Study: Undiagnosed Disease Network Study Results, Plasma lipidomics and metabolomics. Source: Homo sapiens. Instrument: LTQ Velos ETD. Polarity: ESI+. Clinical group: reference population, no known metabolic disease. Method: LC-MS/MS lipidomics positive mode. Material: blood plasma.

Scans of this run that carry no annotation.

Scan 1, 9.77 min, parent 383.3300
m/z	123.146	137.040	181.061	209.109	223.152	237.110	239.162	251.152	253.121	267.152	281.119	295.161	309.197	323.198	325.094	337.238	347.209	365.250
rel. int.	15	11	8	9	10	8	8	12	29	8	8	29	14	27	10	12	13	100

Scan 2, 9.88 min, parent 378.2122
m/z	95.110	99.061	111.127	113.028	115.134	123.048	137.108	141.122	142.128	157.094	159.145	248.187	318.202	320.205	334.319	343.231	360.312	361.176
rel. int.	13	56	20	25	30	26	12	19	11	44	12	28	28	13	10	28	100	92

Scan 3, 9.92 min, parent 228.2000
m/z	169.186	170.109	175.191	193.159	210.188	211.183
rel. int.	3	5	35	84	17	100

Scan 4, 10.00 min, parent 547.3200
m/z	361.151	401.233	417.341	431.378	433.229	447.243	459.233	473.223	486.657	487.302	489.268	503.434	511.378	512.342	528.647	529.497	530.369	538.573
rel. int.	5	5	13	6	6	6	14	6	5	22	12	7	11	10	20	100	47	10

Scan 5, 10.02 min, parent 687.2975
m/z	198.993	331.087	387.149	519.111	575.173	631.236	687.299
rel. int.	19	23	66	14	78	100	24

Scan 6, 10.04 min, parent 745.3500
m/z	615.377	685.520	687.320	727.548	728.593
rel. int.	4	5	100	37	17

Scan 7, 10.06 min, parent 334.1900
m/z	92.890	95.085	97.064	99.044	101.060	109.064	111.079	113.060	115.075	121.100	123.080	129.090	131.070	166.184	169.086	215.128	253.128	316.191
rel. int.	24	39	87	91	71	36	29	61	100	27	34	26	45	31	52	88	26	40

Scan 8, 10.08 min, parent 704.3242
m/z	96.099	99.044	102.068	121.973	122.073	124.080	133.086	153.131	177.112	184.074	184.138	321.280	394.919	417.785	521.222	523.365	568.500	586.485
rel. int.	4	5	4	4	4	6	58	4	24	100	5	4	5	4	4	4	5	4

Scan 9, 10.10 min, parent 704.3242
m/z	184.041	686.017	687.339	695.357	696.184
rel. int.	4	6	100	45	9

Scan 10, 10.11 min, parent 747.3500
m/z	184.089	547.382	573.518	617.464	659.768	685.432	686.594	687.513	688.581	689.405	690.272	703.517	711.556	728.780	729.621	730.590	738.479	739.249
rel. int.	5	6	4	18	4	4	6	23	35	100	4	6	6	9	57	28	14	9

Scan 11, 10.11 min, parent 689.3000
m/z	198.992	200.989	239.047	331.087	332.090	333.084	387.149	388.152	389.147	520.115	521.108	575.174	576.176	577.172	631.236	632.239	633.235	689.297
rel. int.	12	22	4	9	8	29	15	21	70	6	17	8	29	87	4	32	100	19

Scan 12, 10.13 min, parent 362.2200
m/z	97.121	99.030	101.128	111.051	113.093	115.049	132.167	141.053	157.055	232.110	243.151	274.103	285.229	302.276	317.270	326.974	344.383	345.205
rel. int.	12	14	8	4	12	8	5	5	12	6	4	4	4	6	4	17	28	100

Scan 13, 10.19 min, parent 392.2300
m/z	97.070	99.125	113.068	123.112	149.078	150.013	157.081	195.114	261.130	279.187	280.165	329.193	332.279	356.380	357.269	373.391	374.303	375.169
rel. int.	18	22	22	14	40	11	23	12	11	19	30	11	17	10	45	17	84	100

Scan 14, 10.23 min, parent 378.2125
m/z	99.073	101.041	111.131	113.065	115.052	123.135	141.146	155.159	157.152	159.170	195.217	248.245	318.264	342.179	343.276	359.332	360.331	361.337
rel. int.	41	17	14	28	24	15	17	9	34	10	13	23	14	10	14	15	80	100

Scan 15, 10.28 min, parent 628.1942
m/z	223.067	311.376	355.190	371.139	415.278	445.163	497.301	498.319	568.336	569.470	570.315	592.659	593.340	609.503	610.586	611.501	619.239	619.945
rel. int.	17	8	6	31	8	8	9	6	11	6	6	6	22	12	28	100	11	6

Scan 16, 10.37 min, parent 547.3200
m/z	341.194	387.296	389.252	417.259	433.366	459.283	485.445	487.265	489.385	501.360	503.351	511.184	512.216	515.350	528.584	529.475	530.344	538.473
rel. int.	5	5	6	14	6	13	5	25	10	8	10	9	10	6	22	100	44	11

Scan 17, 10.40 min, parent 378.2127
m/z	93.100	99.109	101.093	109.085	111.038	113.119	115.090	123.004	141.103	157.083	248.191	318.167	327.246	342.405	343.149	359.394	360.229	361.143
rel. int.	12	48	22	13	28	25	41	21	27	52	24	23	13	14	27	20	100	96

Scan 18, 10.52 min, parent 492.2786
m/z	113.006	123.086	236.251	338.414	362.289	403.370	431.268	432.323	433.341	434.344	448.235	456.479	457.241	473.413	474.402	475.356	483.170	483.957
rel. int.	8	7	5	7	16	5	5	22	7	8	5	5	15	23	100	39	6	17

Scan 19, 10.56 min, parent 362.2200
m/z	99.050	101.103	111.129	113.029	115.091	123.064	132.120	139.096	141.152	157.066	231.908	243.162	285.202	302.072	306.134	327.194	344.078	345.137
rel. int.	19	8	5	11	7	7	5	7	4	10	8	6	4	15	10	14	38	100

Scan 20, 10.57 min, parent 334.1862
m/z	97.066	99.061	101.130	109.147	113.145	123.125	141.109	149.187	155.186	167.145	169.199	171.106	204.246	215.236	274.168	299.245	316.282	317.248
rel. int.	17	14	20	14	13	9	8	14	7	8	15	20	7	11	13	27	53	100

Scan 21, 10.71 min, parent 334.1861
m/z	109.074	111.126	115.101	123.131	139.168	149.191	167.149	169.192	171.194	203.098	215.200	252.318	257.041	264.315	274.316	299.266	316.281	317.261
rel. int.	8	6	6	9	6	6	5	9	9	5	9	7	6	5	8	22	36	100

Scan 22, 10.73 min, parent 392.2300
m/z	99.114	109.113	113.134	115.096	123.014	149.028	150.117	157.126	262.247	279.190	280.243	332.185	341.276	356.343	357.215	373.411	374.359	375.191
rel. int.	18	12	34	12	12	56	22	16	15	26	44	12	13	11	27	37	90	100

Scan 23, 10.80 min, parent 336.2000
m/z	95.127	101.125	115.151	157.144	169.157	218.222	222.281	248.282	262.195	275.207	276.199	278.253	290.285	300.204	301.283	308.197	318.263	319.259
rel. int.	5	9	6	5	5	5	6	8	6	5	13	8	5	11	17	7	100	40

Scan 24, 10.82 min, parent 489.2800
m/z	123.046	269.178	317.145	335.225	357.263	359.190	377.203	389.261	401.228	429.300	431.383	443.372	445.239	453.356	454.300	471.370	472.299	480.843
rel. int.	6	8	12	7	6	9	11	9	13	16	17	6	9	11	10	100	47	80

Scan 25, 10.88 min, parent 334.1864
m/z	97.128	99.042	109.104	113.134	115.028	123.165	149.093	157.021	169.165	171.191	201.171	215.195	238.234	274.108	278.295	299.184	316.312	317.216
rel. int.	10	11	9	9	8	7	10	12	14	12	7	10	8	8	8	26	28	100

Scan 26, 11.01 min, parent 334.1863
m/z	97.101	99.082	101.059	111.139	113.125	115.072	123.114	149.103	157.125	167.133	169.081	170.900	215.118	257.141	274.164	299.139	316.209	317.188
rel. int.	20	9	16	9	17	17	8	10	11	9	16	12	14	8	8	21	50	100

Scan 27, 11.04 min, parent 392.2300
m/z	97.089	99.109	111.132	113.123	123.086	149.031	149.991	157.089	167.146	261.137	262.131	279.174	280.129	332.284	333.226	357.000	374.316	375.283
rel. int.	23	25	12	46	22	79	52	26	15	11	21	45	88	21	12	37	99	100

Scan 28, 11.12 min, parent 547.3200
m/z	347.222	415.200	417.360	459.322	471.267	473.369	486.592	487.325	489.249	501.436	503.218	511.326	512.257	515.485	528.623	529.435	530.329	538.215
rel. int.	6	8	23	14	6	8	7	17	18	7	16	9	10	8	32	100	67	8

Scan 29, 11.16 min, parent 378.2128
m/z	95.085	99.058	101.076	111.086	113.061	115.026	123.041	141.127	142.084	157.052	195.234	248.176	318.176	342.190	343.229	359.419	360.284	361.173
rel. int.	12	53	18	29	24	29	21	21	12	41	12	29	23	11	15	20	100	69

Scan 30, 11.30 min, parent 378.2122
m/z	85.037	99.070	101.061	109.121	115.063	123.086	137.093	141.127	142.154	157.145	248.081	264.166	318.264	319.252	332.188	343.230	360.336	361.233
rel. int.	11	40	20	12	39	18	8	20	9	46	21	10	20	9	10	32	100	99
